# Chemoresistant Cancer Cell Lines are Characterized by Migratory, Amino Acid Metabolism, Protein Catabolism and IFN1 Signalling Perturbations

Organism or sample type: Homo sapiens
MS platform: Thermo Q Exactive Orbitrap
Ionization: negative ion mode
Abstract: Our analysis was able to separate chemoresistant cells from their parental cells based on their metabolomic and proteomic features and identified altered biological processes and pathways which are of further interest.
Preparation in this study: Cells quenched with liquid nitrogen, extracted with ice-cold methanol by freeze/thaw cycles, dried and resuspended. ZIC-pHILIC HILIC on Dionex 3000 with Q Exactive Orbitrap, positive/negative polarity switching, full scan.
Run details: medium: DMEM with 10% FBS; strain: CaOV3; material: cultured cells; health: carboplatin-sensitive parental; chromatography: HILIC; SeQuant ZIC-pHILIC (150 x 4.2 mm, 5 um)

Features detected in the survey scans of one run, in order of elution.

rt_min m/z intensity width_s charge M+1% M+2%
15.38 550.680 2.6e6 18 - - -
15.38 784.512 2.2e6 17 - - -
15.38 490.723 1.9e6 16 - - -
15.38 787.468 1.9e6 19 - - -
15.38 473.652 1.6e6 15 - - -
15.38 205.886 1.2e6 20 - - -
15.38 532.610 1.1e6 17 - - -
15.38 788.507 1.1e6 18 - - -
15.38 471.655 7.8e5 16 - - -
15.39 506.625 3.4e6 18 - - -
15.39 448.667 2.4e6 18 - - -
15.39 616.549 2.1e6 15 1 38 -
15.39 274.792 1.9e6 20 - - -
15.39 782.513 1.9e6 17 - - -
15.39 774.599 1.6e6 16 - - -
15.39 559.629 1.3e6 16 - - -
15.39 472.654 1.2e6 16 - - -
15.39 501.670 1.0e6 18 - - -
15.39 203.889 9.9e5 21 - - -
15.39 646.526 9.5e5 13 - - -
15.39 549.718 9.0e5 17 - - -
15.39 618.068 7.9e5 18 - - -
15.39 435.722 6.9e5 20 - - -
15.39 468.700 6.8e5 16 - - -
15.41 552.677 2.6e6 16 - - -
15.41 789.465 2.5e6 19 - - -
15.41 492.720 2.1e6 19 - - -
15.41 791.464 2.1e6 18 - - -
15.41 390.708 1.9e6 16 - - -
15.41 777.557 1.4e6 16 - - -
15.41 680.501 1.3e6 17 - - -
15.41 485.768 1.1e6 17 - - -
15.41 795.458 9.2e5 10 - - -
15.41 852.380 7.8e5 19 - - -
15.41 778.595 7.6e5 16 - - -
15.41 702.529 5.8e5 15 - - -
15.42 382.720 4.9e6 17 - - -
15.42 440.678 3.2e6 16 - - -
15.42 555.636 3.2e6 16 - - -
15.42 497.678 2.8e6 16 - - -
15.42 495.680 2.3e6 16 - - -
15.42 156.877 2.0e6 24 - - -
15.42 779.554 2.0e6 16 - - -
15.42 548.682 1.6e6 18 - - -
15.42 439.719 1.4e6 16 - - -
15.42 434.762 1.4e6 16 - - -
15.42 800.412 1.1e6 16 - - -
15.42 776.598 1.0e6 16 - - -
15.42 496.715 8.8e5 15 - - -
15.42 450.664 6.9e5 19 - - -
15.42 488.726 6.0e5 17 - - -
15.42 780.515 5.9e5 14 - - -
15.44 557.633 2.1e6 18 - - -
15.44 545.723 2.0e6 17 - - -
15.44 678.504 1.8e6 19 - - -
15.44 494.718 1.7e6 16 - - -
15.44 793.464 1.4e6 16 - - -
15.44 543.726 1.4e6 17 - - -
15.44 790.427 1.2e6 17 - - -
15.44 771.642 7.1e5 12 - - -
15.45 794.421 3.5e6 19 - - -
15.45 498.637 2.4e6 16 - - -
15.45 542.766 1.0e6 18 - - -
15.45 650.523 9.7e5 18 - - -
15.45 379.762 8.5e5 17 - - -
15.45 707.484 7.4e5 16 - - -
15.45 785.472 7.3e5 17 - - -
15.45 427.810 7.1e5 15 - - -
15.45 674.510 6.7e5 14 - - -
15.45 387.843 6.1e5 8 - - -
15.45 556.672 6.1e5 18 - - -
15.45 541.730 5.8e5 16 - - -
15.45 546.685 5.8e5 19 - - -
15.45 445.801 5.7e5 7 - - -
15.47 499.674 2.0e6 16 - - -
15.47 553.638 1.8e6 15 - - -
15.47 547.721 1.7e6 18 - - -
15.47 474.651 1.5e6 16 - - -
15.47 781.553 1.4e6 17 - - -
15.47 589.569 1.2e6 17 - - -
15.47 489.762 1.1e6 18 - - -
15.47 264.897 1.1e6 20 - - -
15.47 772.601 1.1e6 16 - - -
15.47 493.681 1.0e6 23 - - -
15.47 436.759 8.9e5 16 - - -
15.47 505.627 8.8e5 16 - - -
15.47 642.576 7.1e5 20 - - -
15.47 613.113 5.8e5 14 - - -
15.47 350.785 5.8e5 22 - - -
15.48 204.941 3.0e6 21 - - -
15.48 437.721 1.3e6 17 - - -
15.48 648.526 1.1e6 16 - - -
15.48 131.046 1.1e6 13 - - -
15.48 191.985 9.6e5 6 - - -
15.48 269.929 9.1e5 9 - - -
15.48 429.807 8.7e5 17 - - -
15.48 530.613 8.6e5 16 - - -
15.48 592.565 8.4e5 10 - - -
15.48 734.466 7.8e5 17 - - -
15.48 470.696 6.4e5 14 - - -
